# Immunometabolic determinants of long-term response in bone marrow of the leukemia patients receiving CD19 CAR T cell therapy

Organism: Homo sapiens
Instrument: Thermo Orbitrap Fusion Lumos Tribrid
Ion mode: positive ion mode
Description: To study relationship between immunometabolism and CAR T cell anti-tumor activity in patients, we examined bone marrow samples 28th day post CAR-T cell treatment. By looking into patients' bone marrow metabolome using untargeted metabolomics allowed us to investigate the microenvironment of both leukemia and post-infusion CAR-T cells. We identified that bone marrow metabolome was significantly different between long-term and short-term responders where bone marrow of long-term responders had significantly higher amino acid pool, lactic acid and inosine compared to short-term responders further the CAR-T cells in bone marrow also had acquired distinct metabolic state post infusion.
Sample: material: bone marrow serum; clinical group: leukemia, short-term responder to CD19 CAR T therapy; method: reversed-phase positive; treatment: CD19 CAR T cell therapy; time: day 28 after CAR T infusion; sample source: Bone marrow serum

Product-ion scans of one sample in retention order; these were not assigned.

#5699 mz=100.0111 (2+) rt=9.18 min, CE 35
178.292:703,
178.282:288,
83.012:180,
82.065:238,
72.081:409,
72.044:250,
58.065:251,
58.029:504,
56.049:340,
55.054:850,
55.018:209,
44.013:352,
43.018:1000,
42.034:253

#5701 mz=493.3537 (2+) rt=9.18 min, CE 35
429.138:71,
191.127:86,
189.148:148,
177.112:130,
147.101:88,
145.122:341,
133.086:362,
131.106:69,
117.091:79,
103.075:105,
101.096:152,
101.059:78,
89.059:1000,
87.044:112

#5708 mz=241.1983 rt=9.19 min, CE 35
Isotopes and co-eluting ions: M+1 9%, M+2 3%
241.198:45,
116.052:88,
115.057:44,
93.036:717,
75.026:1000

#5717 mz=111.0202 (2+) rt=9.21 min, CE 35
157.988:124,
134.972:317,
116.962:676,
100.011:768,
97.508:357,
93.946:45,
88.503:1000,
75.935:122,
58.932:42,
42.034:280

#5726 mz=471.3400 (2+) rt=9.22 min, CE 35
203.164:102,
191.127:86,
189.148:119,
177.112:138,
159.138:73,
147.101:80,
145.122:312,
133.085:345,
131.106:81,
103.075:110,
101.096:176,
101.059:66,
89.059:1000,
87.044:112

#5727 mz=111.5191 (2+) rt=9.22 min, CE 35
157.988:40,
134.972:128,
116.962:581,
111.519:40,
100.011:341,
97.508:201,
88.503:1000,
75.935:113,
42.034:224

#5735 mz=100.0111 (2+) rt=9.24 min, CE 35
178.287:1000,
83.085:223,
81.070:196,
72.080:341,
72.044:267,
68.994:175,
58.065:300,
58.028:426,
56.049:310,
55.054:679,
55.018:210,
44.049:252,
44.013:315,
43.018:617

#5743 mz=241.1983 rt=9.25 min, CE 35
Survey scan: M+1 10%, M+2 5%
116.052:84,
115.057:49,
93.036:721,
75.026:1000

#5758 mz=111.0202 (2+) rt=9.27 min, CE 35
157.988:174,
134.972:399,
116.962:773,
100.011:833,
97.508:431,
93.946:49,
88.503:1000,
75.935:176,
58.932:48,
42.034:339

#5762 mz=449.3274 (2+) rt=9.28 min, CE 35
203.163:110,
191.127:95,
177.112:142,
159.138:185,
149.621:109,
149.611:122,
147.101:86,
145.122:175,
133.085:456,
103.075:161,
101.096:137,
101.059:82,
89.059:1000,
87.044:132

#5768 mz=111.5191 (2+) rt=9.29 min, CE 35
157.988:40,
134.972:140,
116.961:582,
111.519:52,
100.011:364,
97.508:201,
88.503:1000,
75.935:113,
42.034:238

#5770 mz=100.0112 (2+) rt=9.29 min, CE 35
178.291:1000,
178.281:273,
82.065:299,
72.081:302,
72.044:408,
58.029:445,
56.049:266,
55.054:952,
55.018:370,
50.726:247,
44.021:248,
44.013:474,
43.018:849,
42.034:325

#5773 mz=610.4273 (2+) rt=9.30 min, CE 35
610.424:338,
249.684:133,
203.163:157,
189.148:187,
178.292:369,
177.112:293,
159.137:179,
145.122:424,
133.085:757,
131.106:154,
103.075:131,
101.096:180,
89.059:1000,
87.044:180

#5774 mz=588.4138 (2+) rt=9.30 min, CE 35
588.412:207,
191.127:151,
189.148:212,
177.112:258,
149.624:147,
149.614:213,
149.603:149,
147.101:163,
145.122:484,
133.085:662,
103.075:140,
101.096:160,
89.059:1000,
87.044:157

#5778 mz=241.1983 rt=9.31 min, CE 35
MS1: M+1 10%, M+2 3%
241.198:42,
116.052:78,
115.057:45,
93.036:708,
75.026:1000

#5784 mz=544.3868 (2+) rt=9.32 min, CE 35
485.264:134,
191.128:104,
189.148:146,
184.073:894,
177.112:135,
147.101:114,
145.122:332,
133.086:355,
131.106:84,
104.107:169,
103.075:100,
101.096:141,
89.059:1000,
87.044:115

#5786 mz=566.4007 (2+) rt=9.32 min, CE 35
203.163:97,
189.148:122,
177.112:135,
159.137:76,
149.618:83,
149.608:83,
147.101:90,
145.122:327,
133.085:406,
131.106:92,
103.075:93,
101.096:156,
89.059:1000,
87.044:134

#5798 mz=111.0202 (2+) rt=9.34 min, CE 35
157.988:171,
134.972:401,
116.962:742,
100.011:777,
97.508:375,
93.946:50,
88.503:1000,
75.935:146,
58.932:46,
42.034:348

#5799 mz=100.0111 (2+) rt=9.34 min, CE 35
178.290:949,
82.065:218,
77.042:173,
72.080:392,
72.044:202,
58.065:295,
58.028:327,
56.049:247,
55.054:891,
55.018:199,
44.049:235,
44.013:379,
43.018:1000,
42.034:292

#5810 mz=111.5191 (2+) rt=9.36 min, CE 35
157.988:53,
134.972:148,
116.962:667,
111.519:65,
100.011:405,
97.508:216,
88.503:1000,
75.935:135,
42.034:270

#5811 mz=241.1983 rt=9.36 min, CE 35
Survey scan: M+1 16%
241.198:44,
116.052:78,
115.057:50,
93.036:673,
75.026:1000

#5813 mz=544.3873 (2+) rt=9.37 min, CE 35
485.264:130,
203.164:137,
184.073:909,
178.290:113,
177.112:189,
159.138:169,
147.101:114,
145.122:241,
133.086:450,
104.107:193,
103.075:135,
101.096:115,
89.059:1000,
87.044:149

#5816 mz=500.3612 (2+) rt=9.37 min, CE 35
203.164:95,
191.127:108,
189.148:149,
177.112:117,
159.138:74,
147.101:109,
145.122:362,
133.085:294,
131.106:94,
103.075:106,
101.096:172,
101.059:74,
89.059:1000,
87.044:114

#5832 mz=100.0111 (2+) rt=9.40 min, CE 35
178.294:285,
178.285:639,
77.041:210,
72.080:359,
69.033:209,
58.028:409,
56.049:332,
55.054:1000,
55.018:239,
50.726:271,
44.049:266,
44.013:396,
43.018:936,
42.034:373

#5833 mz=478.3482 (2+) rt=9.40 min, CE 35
203.163:91,
191.127:98,
189.148:143,
177.112:89,
159.137:74,
147.101:116,
145.122:382,
133.085:280,
131.106:85,
103.075:124,
101.096:162,
89.059:1000,
87.044:103,
86.096:168

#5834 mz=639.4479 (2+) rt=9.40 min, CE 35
639.446:276,
271.698:123,
203.164:91,
191.127:120,
189.148:241,
178.287:175,
177.112:200,
147.101:108,
145.122:475,
133.085:447,
131.106:87,
101.096:181,
89.059:1000,
87.044:120

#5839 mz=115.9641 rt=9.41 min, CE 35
93.036:723,
81.000:67,
75.026:1000,
72.028:153,
70.065:211,
62.989:206,
46.995:122,
44.979:94,
42.034:42

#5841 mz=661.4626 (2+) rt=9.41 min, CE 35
644.464:233,
203.163:260,
191.127:167,
189.148:166,
178.291:283,
177.112:220,
159.137:396,
147.101:176,
145.122:428,
133.085:541,
131.106:140,
103.075:207,
101.096:234,
89.059:1000

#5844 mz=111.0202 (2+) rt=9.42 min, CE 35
178.289:52,
157.988:166,
134.972:398,
116.962:789,
100.011:833,
97.508:419,
93.946:44,
88.503:1000,
75.935:133,
58.932:46,
42.034:364

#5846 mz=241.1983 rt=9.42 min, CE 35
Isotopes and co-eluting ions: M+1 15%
116.052:76,
115.057:55,
93.036:680,
75.026:1000
